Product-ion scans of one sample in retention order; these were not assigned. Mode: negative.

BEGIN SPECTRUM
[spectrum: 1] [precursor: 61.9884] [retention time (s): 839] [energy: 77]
45.994; 8
61.988; 100
END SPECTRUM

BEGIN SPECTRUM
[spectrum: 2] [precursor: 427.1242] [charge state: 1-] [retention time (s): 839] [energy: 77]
139.629; 5
145.100; 6
200.400; 5
227.044; 100
316.651; 4
427.123; 9
END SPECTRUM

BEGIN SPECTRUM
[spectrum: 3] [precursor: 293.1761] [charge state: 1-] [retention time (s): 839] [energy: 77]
192.118; 13
220.147; 71
221.155; 100
236.106; 68
END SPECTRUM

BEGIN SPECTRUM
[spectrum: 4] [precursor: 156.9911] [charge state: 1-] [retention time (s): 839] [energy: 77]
48.869; 10
55.387; 8
55.868; 10
59.014; 100
85.821; 9
94.022; 10
98.308; 11
147.884; 9
END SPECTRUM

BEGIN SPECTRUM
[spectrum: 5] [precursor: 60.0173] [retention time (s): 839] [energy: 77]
59.014; 1
60.017; 100
END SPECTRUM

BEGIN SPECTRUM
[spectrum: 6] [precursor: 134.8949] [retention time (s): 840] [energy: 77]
77.564; 4
99.926; 15
134.895; 100
END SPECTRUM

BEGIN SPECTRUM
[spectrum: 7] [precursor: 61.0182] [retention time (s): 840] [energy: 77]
61.018; 100
END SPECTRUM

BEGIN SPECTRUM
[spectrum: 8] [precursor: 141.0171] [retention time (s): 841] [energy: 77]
59.014; 100
END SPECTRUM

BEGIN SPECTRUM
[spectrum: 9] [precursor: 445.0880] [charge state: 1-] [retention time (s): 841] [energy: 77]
52.116; 50
62.569; 51
72.928; 59
243.361; 50
250.025; 49
294.509; 52
445.092; 100
END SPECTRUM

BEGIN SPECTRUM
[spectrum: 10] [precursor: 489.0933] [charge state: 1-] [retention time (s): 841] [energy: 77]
233.073; 44
237.878; 52
267.044; 100
347.083; 98
425.106; 44
END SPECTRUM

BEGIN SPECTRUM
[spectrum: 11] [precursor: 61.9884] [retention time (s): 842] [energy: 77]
45.994; 8
61.988; 100
END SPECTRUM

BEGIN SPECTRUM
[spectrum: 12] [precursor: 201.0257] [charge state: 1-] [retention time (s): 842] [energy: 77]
59.014; 100
85.126; 5
116.680; 5
157.036; 6
END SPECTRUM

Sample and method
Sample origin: Escherichia coli
Instrument: Thermo Orbitrap Exploris 240
Sample: strain: clinical isolate; time: 4 h; material: bacterial cell pellet; dose: 4x MIC
Dataset: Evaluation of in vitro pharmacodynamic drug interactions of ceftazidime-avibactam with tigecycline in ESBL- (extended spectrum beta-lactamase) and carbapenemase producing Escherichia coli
